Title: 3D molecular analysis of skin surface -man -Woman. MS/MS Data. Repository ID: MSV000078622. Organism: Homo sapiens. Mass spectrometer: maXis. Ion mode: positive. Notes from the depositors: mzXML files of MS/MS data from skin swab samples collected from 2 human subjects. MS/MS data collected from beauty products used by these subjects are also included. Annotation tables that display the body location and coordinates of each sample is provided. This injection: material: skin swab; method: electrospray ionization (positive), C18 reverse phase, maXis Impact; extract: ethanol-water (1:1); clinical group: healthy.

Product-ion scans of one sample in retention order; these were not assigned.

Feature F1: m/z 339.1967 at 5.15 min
mid (10 to 30%): 107.083, 121.101, 152.973, 155.016, 183.065, 183.154, 187.162, 191.092, 219.840, 244.993, 247.107, 266.995, 275.091, 280.155, 288.214, 293.219, 304.257, 308.158, 309.866, 321.260, 337.231
high (over 30%): 91.098, 131.003, 262.143, 293.171, 304.174, 337.104, 339.196

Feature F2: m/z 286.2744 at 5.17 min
mid (10 to 30%): 95.080, 122.067, 125.134, 129.049, 144.101, 151.008, 158.084, 190.144, 197.078, 202.066, 202.992, 205.048, 207.090, 209.080, 212.066, 217.189, 222.949, 235.175, 244.243, 252.046, 268.144, 269.214, 269.270, 284.304
high (over 30%): 243.230, 244.990, 268.265, 286.278

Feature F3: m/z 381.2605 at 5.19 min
low (up to 10%): 90.013, 112.144, 143.083, 151.111, 154.135, 185.123, 201.162, 232.075, 239.135, 247.166, 251.181, 254.114, 270.224, 286.146, 292.330, 313.202, 322.123, 338.329, 342.367, 345.242, 346.890, 353.302, 379.105
mid (10 to 30%): 219.188, 243.205, 337.652, 379.248
high (over 30%): 381.256

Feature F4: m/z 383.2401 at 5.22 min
low (up to 10%): 104.061, 110.070, 121.066, 155.966, 182.059, 189.043, 217.019, 222.056, 229.080, 229.149, 239.181, 240.074, 241.118, 244.946, 246.138, 247.222, 257.105, 263.117, 266.037, 269.231, 279.123, 295.192, 297.302, 322.088, 335.217, 380.987
high (over 30%): 381.259, 383.241

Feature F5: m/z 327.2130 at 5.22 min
high (over 30%): 112.085, 115.136, 138.078, 139.071, 161.091, 199.171, 209.051, 211.209, 215.173, 233.794, 236.107, 237.147, 250.270, 264.272, 275.167, 285.141, 285.283, 294.284, 295.263, 296.178, 306.152, 307.177, 309.200, 318.252, 325.170, 325.219, 325.233, 327.213

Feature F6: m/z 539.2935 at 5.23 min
high (over 30%): 191.065, 193.045, 193.076, 197.101, 211.137, 219.112, 221.217, 227.120, 238.972, 241.158, 245.152, 250.907, 265.158, 280.165, 291.191, 292.160, 293.137, 340.213, 368.252, 392.249, 403.260, 415.193, 448.051, 458.964, 507.507, 522.375, 537.289, 537.345

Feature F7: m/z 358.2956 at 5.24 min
low (up to 10%): 107.083, 127.074, 129.078, 147.110, 169.193, 171.106, 213.059, 231.175, 258.175, 269.191, 269.267, 274.959, 294.272, 295.278, 303.241, 315.966, 321.185, 341.245, 341.286
mid (10 to 30%): 173.054, 185.131, 275.171, 294.027, 295.178, 297.199, 299.218, 299.241
high (over 30%): 358.295

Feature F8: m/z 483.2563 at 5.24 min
low (up to 10%): 167.110, 175.115, 193.117, 204.157, 209.175, 217.154, 231.100, 231.178, 233.107, 257.142, 277.188, 293.212, 295.143, 295.196, 295.226, 311.089, 322.177, 341.175, 353.194, 358.977, 377.816, 436.939, 438.242, 481.229, 481.325
mid (10 to 30%): 107.073, 277.798
high (over 30%): 483.257

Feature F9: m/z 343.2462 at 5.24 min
mid (10 to 30%): 144.070, 163.075, 171.033, 191.178, 209.116, 225.175, 241.226, 249.223, 250.188, 278.210, 296.150, 300.910, 323.260, 325.228, 328.192
high (over 30%): 153.018, 155.107, 199.129, 206.115, 209.188, 227.200, 240.232, 255.234, 286.156, 296.191, 297.158, 324.220, 341.258

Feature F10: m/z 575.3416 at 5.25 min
high (over 30%): 120.057, 142.056, 190.771, 192.112, 241.145, 247.122, 261.225, 267.158, 268.275, 321.210, 329.192, 361.085, 367.176, 367.268, 387.244, 399.229, 407.186, 447.259, 496.892, 499.229, 509.158, 518.787, 537.334, 539.314, 542.980, 555.354, 573.341, 575.337

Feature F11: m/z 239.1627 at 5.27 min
mid (10 to 30%): 95.084, 199.196, 199.885, 219.129, 221.179, 237.102, 237.141, 237.292
high (over 30%): 111.057, 131.005, 165.076, 168.825, 171.031, 175.149, 179.141, 239.164

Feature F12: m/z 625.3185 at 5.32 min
low (up to 10%): 140.998, 165.122, 166.185, 210.123, 279.153, 302.147, 303.130, 310.235, 313.139, 368.253, 369.227, 379.175, 379.245, 381.216, 473.190, 485.030, 611.963, 623.297
mid (10 to 30%): 135.080, 221.117, 233.192, 324.156, 353.190, 493.199, 587.347, 623.337, 623.380
high (over 30%): 625.321

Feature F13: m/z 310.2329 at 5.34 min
mid (10 to 30%): 79.007, 97.101, 120.043, 122.069, 127.948, 135.112, 147.079, 155.105, 189.130, 206.109, 207.145, 221.034, 223.050, 224.754, 236.235, 238.129, 247.169, 247.251, 249.119, 251.156, 252.157, 255.158, 262.052, 263.197, 291.188, 292.205, 293.212
high (over 30%): 268.265

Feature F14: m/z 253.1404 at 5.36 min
low (up to 10%): 103.062, 130.994, 145.176, 170.919, 188.004, 193.996, 196.950, 221.010, 233.186
mid (10 to 30%): 110.067, 121.099, 126.032, 135.121, 147.019, 163.999, 169.087, 211.125, 217.042, 218.955, 221.037, 227.129, 229.020, 251.123, 251.162
high (over 30%): 253.141

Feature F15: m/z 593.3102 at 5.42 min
high (over 30%): 103.058, 129.907, 137.060, 145.073, 190.095, 205.052, 206.061, 216.146, 247.062, 261.135, 264.118, 295.038, 307.163, 311.130, 312.125, 327.162, 335.184, 355.228, 417.280, 464.210, 466.211, 548.286, 555.311, 560.368, 561.362, 591.306, 591.354, 591.389

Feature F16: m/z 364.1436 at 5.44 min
low (up to 10%): 338.200
mid (10 to 30%): 141.073, 193.114, 194.125, 195.119, 223.098, 284.237, 319.165, 331.220, 340.705, 342.132, 343.134, 343.724, 344.399, 345.312, 364.143
high (over 30%): 120.065, 133.102, 136.922, 305.107, 306.124, 308.301, 323.122, 330.210, 344.311, 347.160, 362.327

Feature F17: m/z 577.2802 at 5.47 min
low (up to 10%): 95.049, 107.093, 118.091, 123.047, 125.096, 142.936, 147.076, 148.135, 153.091, 177.109, 207.137, 245.205, 251.070, 308.154, 314.118, 353.234, 388.250, 389.278, 393.231, 400.773, 430.258, 436.340, 545.314, 558.330, 575.321
mid (10 to 30%): 312.129, 313.121
high (over 30%): 311.126

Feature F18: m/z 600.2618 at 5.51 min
high (over 30%): 107.085, 124.083, 125.087, 133.084, 164.077, 175.964, 179.112, 181.965, 207.047, 207.122, 227.126, 241.148, 267.213, 297.137, 311.121, 337.099, 361.273, 402.253, 413.248, 415.233, 432.069, 432.193, 458.239, 474.793, 534.286, 543.318, 563.756, 567.405

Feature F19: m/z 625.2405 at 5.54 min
mid (10 to 30%): 91.970, 119.086, 142.945, 149.065, 164.986, 213.114, 215.012, 295.161, 303.172, 307.198, 312.136, 323.117, 328.203, 375.240, 380.222, 395.144, 491.199, 573.356, 599.876, 607.441, 611.406, 619.231, 621.392, 623.045, 623.350, 623.371
high (over 30%): 337.108, 338.107

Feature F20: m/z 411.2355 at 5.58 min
mid (10 to 30%): 121.972, 147.125, 163.120, 164.976, 180.117, 187.105, 190.084, 217.119, 278.140, 289.138, 297.893, 305.108, 313.220, 328.149, 341.138, 348.166, 350.330, 350.740, 371.287, 389.192, 395.148, 395.225, 409.092, 409.251, 409.341
high (over 30%): 334.215, 409.203, 411.233

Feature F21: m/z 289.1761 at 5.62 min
low (up to 10%): 144.099
mid (10 to 30%): 146.118, 189.799, 193.992, 241.272, 251.197, 270.215, 270.280, 287.198, 287.228
high (over 30%): 289.179

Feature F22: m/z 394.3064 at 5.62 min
low (up to 10%): 337.104, 359.264, 376.216
mid (10 to 30%): 95.057, 95.086, 110.042, 110.070, 156.081, 181.129, 183.105, 205.125, 209.988, 222.151, 249.113, 266.914, 268.063, 305.130, 306.926, 313.129, 341.256, 347.209, 348.304, 348.672, 366.193, 374.181, 379.237, 392.289
high (over 30%): 394.306

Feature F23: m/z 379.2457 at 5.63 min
low (up to 10%): 242.095, 284.832, 313.171, 368.845, 368.983
mid (10 to 30%): 103.072, 112.962, 151.047, 185.836, 194.916, 202.058, 202.143, 223.089, 223.122, 228.069, 246.178, 267.162, 315.026, 319.183, 321.221, 327.227, 332.178, 359.211, 359.249, 361.289, 362.220
high (over 30%): 377.236, 379.242

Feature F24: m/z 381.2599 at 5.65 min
mid (10 to 30%): 115.093, 127.114, 137.128, 152.804, 168.978, 179.997, 195.058, 195.141, 233.229, 237.151, 249.839, 250.094, 252.868, 301.172, 305.105, 324.231, 343.263, 346.127, 348.263, 361.225, 361.300, 363.972, 364.139, 364.246
high (over 30%): 267.109, 361.182, 379.248, 381.261

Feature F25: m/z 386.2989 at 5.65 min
mid (10 to 30%): 96.084, 120.098, 127.033, 227.129, 237.151, 245.137, 250.207, 305.279, 307.153, 351.244, 369.269
high (over 30%): 74.901, 115.087, 139.076, 201.142, 230.256, 271.151, 279.207, 293.207, 305.105, 308.183, 323.121, 332.138, 346.127, 368.283, 370.270, 371.253, 384.313

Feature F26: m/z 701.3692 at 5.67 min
mid (10 to 30%): 123.076, 133.082, 155.088, 205.128, 221.134, 227.126, 255.133, 263.146, 295.114, 301.172, 367.245, 369.790, 389.252, 402.166, 407.226, 443.265, 497.328, 509.325, 540.320, 543.351, 574.320, 580.249, 614.412, 685.382, 698.426, 699.385, 699.477
high (over 30%): 701.374

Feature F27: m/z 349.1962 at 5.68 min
low (up to 10%): 87.052, 263.947
mid (10 to 30%): 161.131, 207.105, 227.156, 287.164, 291.192, 333.176
high (over 30%): 203.077, 277.225, 303.217, 318.160, 320.693, 329.188, 333.238, 347.214, 347.260, 349.195

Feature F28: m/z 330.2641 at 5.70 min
low (up to 10%): 298.281
mid (10 to 30%): 314.243
high (over 30%): 106.054, 112.993, 158.019, 192.109, 201.843, 239.129, 245.190, 249.189, 296.301, 297.244, 312.256, 315.235, 323.236, 330.262

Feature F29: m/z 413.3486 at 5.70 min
mid (10 to 30%): 113.069, 120.017, 130.096, 135.078, 145.056, 146.949, 155.110, 158.996, 162.070, 164.113, 175.113, 244.178, 247.032, 261.129, 273.246, 277.142, 279.203, 289.076, 330.153, 342.114, 357.132, 362.235, 378.660, 379.287, 385.737, 398.304, 411.309
high (over 30%): 413.350

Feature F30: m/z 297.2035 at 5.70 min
mid (10 to 30%): 190.966, 255.152, 257.280, 259.209, 259.757
high (over 30%): 95.045, 123.085, 207.113, 218.956, 231.275, 233.192, 235.083, 252.267, 257.250, 269.169, 282.279, 285.195, 295.165, 297.204

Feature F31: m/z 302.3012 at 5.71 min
low (up to 10%): 198.972, 223.059, 240.269, 256.789, 274.184, 276.840, 283.862, 285.830, 286.857, 287.096, 289.086, 289.343
mid (10 to 30%): 95.049, 252.261, 254.285, 255.287, 261.116, 264.876, 265.274, 266.287, 267.288, 282.277, 283.962, 285.294, 293.192, 300.330
high (over 30%): 284.296

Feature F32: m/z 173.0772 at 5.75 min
low (up to 10%): 114.151
mid (10 to 30%): 94.014, 130.964, 135.114, 139.001
high (over 30%): 89.871, 150.080, 173.078

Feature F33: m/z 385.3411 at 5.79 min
low (up to 10%): 107.087, 111.043, 129.074, 130.089, 134.103, 156.024, 223.131, 232.181, 233.068, 257.140, 269.071, 273.068, 279.153, 282.984, 291.202, 315.189, 322.674, 323.314, 325.329, 327.249, 339.219, 339.341, 342.182, 359.200, 368.341, 383.232, 383.277
high (over 30%): 385.341

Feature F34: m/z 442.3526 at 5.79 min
low (up to 10%): 277.218, 403.272
mid (10 to 30%): 139.116, 174.042, 192.112, 209.112, 215.053, 223.039, 257.070, 269.211, 278.220, 285.195, 301.169, 311.212, 334.238, 335.155, 345.228, 399.218, 405.213, 408.312, 425.328, 428.288, 430.387, 431.879, 434.298, 437.447, 440.299
high (over 30%): 442.354

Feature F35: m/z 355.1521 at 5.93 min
low (up to 10%): 95.078, 97.064, 106.050, 107.042, 113.086, 121.106, 127.058, 143.095, 202.904, 209.117, 237.114, 237.163, 242.170, 291.185, 293.212, 295.213, 296.302, 313.195, 317.187, 321.160, 322.313, 331.191, 335.231, 337.235, 338.272
mid (10 to 30%): 338.340, 353.231
high (over 30%): 355.154

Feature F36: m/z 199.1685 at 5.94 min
mid (10 to 30%): 111.127, 167.035
high (over 30%): 107.085, 121.099, 125.098, 133.174, 149.162, 158.956, 163.148, 181.154, 182.163, 185.169

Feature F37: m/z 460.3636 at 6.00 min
low (up to 10%): 151.123, 193.117, 297.193, 325.228, 360.975, 378.199, 399.269, 425.287, 442.349, 456.495, 458.342
mid (10 to 30%): 131.087, 144.101, 187.102, 207.125, 225.178, 233.061, 236.146, 237.157, 320.180, 335.184, 367.287, 389.224, 411.192, 425.315, 457.361, 458.244
high (over 30%): 460.362

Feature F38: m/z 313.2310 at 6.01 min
low (up to 10%): 136.130, 235.205
mid (10 to 30%): 106.085, 117.053, 136.051, 137.882, 165.086, 171.106, 186.118, 209.149, 212.127, 216.123, 255.228, 270.162, 271.259, 297.155, 298.309, 311.159, 311.191
high (over 30%): 313.234

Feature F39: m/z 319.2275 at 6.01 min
mid (10 to 30%): 249.028, 299.933, 300.999, 317.156
high (over 30%): 131.083, 151.128, 185.925, 197.142, 206.944, 212.107, 252.176, 253.068, 259.023, 279.190, 297.172, 299.200, 299.317, 301.212, 303.172, 317.207, 319.223

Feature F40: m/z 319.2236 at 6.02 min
low (up to 10%): 174.084
mid (10 to 30%): 151.116, 160.137, 162.093, 188.791, 224.936, 236.211, 255.225, 259.061, 270.126, 273.180, 274.128, 274.151, 278.110, 278.200, 279.182, 281.099, 281.195, 285.218, 299.131, 299.196, 301.922, 302.220, 317.068, 317.206
high (over 30%): 285.171, 301.211, 319.226

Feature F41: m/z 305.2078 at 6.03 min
low (up to 10%): 158.014
mid (10 to 30%): 94.066, 107.071, 168.076, 170.212, 181.046, 189.144, 201.114, 212.226, 215.205, 223.116, 256.161, 258.869, 273.098, 287.198, 289.225, 303.187, 303.241
high (over 30%): 305.209

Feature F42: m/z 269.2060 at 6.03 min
mid (10 to 30%): 91.050, 155.051, 172.076, 181.126, 197.148, 205.207, 207.211, 208.982, 211.210, 215.188, 218.202, 220.244, 220.812, 229.213, 233.222, 235.211, 245.012, 249.216, 252.135, 252.204, 257.191, 267.076, 267.134, 267.186, 267.269
high (over 30%): 253.214, 267.159, 269.209

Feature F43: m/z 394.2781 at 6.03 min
high (over 30%): 110.080, 115.087, 121.033, 127.136, 128.056, 143.083, 149.133, 151.145, 166.170, 167.110, 197.182, 205.065, 219.177, 239.154, 260.120, 273.256, 309.172, 315.167, 336.191, 347.209, 348.229, 351.121, 355.150, 365.154, 369.139, 376.251, 377.248, 392.251

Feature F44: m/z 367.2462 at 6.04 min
mid (10 to 30%): 115.951, 122.917, 130.996, 144.099, 157.991, 175.795, 193.056, 223.143, 246.119, 253.134, 266.241, 278.213, 294.219, 300.175, 306.236, 317.358, 324.159, 327.205, 328.196, 328.672, 348.240, 349.117, 349.199, 349.240, 365.129, 365.262
high (over 30%): 365.227, 367.243

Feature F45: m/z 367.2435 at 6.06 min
low (up to 10%): 80.049, 143.107, 184.133, 188.868, 223.131, 224.828, 231.142, 271.085, 304.125, 304.191, 308.987, 310.170, 324.192, 325.170, 325.831, 327.191, 339.167, 342.758, 345.216, 349.160, 352.652, 364.135, 364.352, 365.272, 365.668
mid (10 to 30%): 365.228, 367.242
high (over 30%): 365.136

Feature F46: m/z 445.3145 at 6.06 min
mid (10 to 30%): 116.963, 119.082, 123.008, 171.083, 195.058, 211.039, 217.195, 227.018, 239.153, 265.077, 276.175, 281.079, 300.923, 301.953, 315.125, 322.309, 359.158, 365.108, 387.132, 402.241, 407.234, 412.743, 427.321, 443.174, 443.215, 443.241, 443.338
high (over 30%): 445.309

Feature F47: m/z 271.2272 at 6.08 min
high (over 30%): 109.099, 111.108, 121.097, 131.012, 133.095, 135.117, 137.095, 137.130, 139.111, 151.111, 155.137, 160.131, 163.146, 177.165, 211.122, 217.198, 225.224, 226.221, 229.161, 229.223, 230.111, 230.217, 243.140, 253.210, 255.174, 267.096, 269.162, 271.225

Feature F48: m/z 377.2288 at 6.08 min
mid (10 to 30%): 185.857, 231.127, 232.099, 287.241, 294.215, 298.247, 306.961, 309.207, 335.213, 343.071
high (over 30%): 107.975, 171.098, 247.811, 291.120, 291.198, 297.239, 299.210, 305.338, 317.213, 325.206, 334.128, 335.163, 337.184, 356.170, 358.210, 361.190, 375.213, 377.226

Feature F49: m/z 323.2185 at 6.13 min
low (up to 10%): 218.782, 254.186, 320.917
mid (10 to 30%): 109.099, 126.030, 185.152, 207.168, 211.860, 216.085, 235.178, 242.225, 258.091, 259.202, 271.216, 284.069, 285.282, 290.224, 321.243
high (over 30%): 323.221

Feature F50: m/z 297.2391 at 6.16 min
mid (10 to 30%): 169.027, 219.206, 220.212, 243.242, 245.223, 257.136, 281.262
high (over 30%): 77.912, 101.086, 109.096, 138.106, 157.102, 160.114, 170.957, 201.167, 210.155, 217.165, 235.168, 244.212, 251.241, 258.258, 277.222, 278.203, 281.175, 295.185, 295.219, 295.247, 297.243

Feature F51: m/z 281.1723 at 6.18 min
mid (10 to 30%): 93.977, 108.089, 165.130, 196.135, 207.182, 215.182, 219.203, 240.096, 247.207
high (over 30%): 91.953, 92.052, 110.101, 115.072, 155.102, 179.144, 186.118, 221.190, 233.222, 245.228, 248.171, 261.215, 263.236, 264.157, 267.174, 271.128, 279.170, 279.230, 281.173
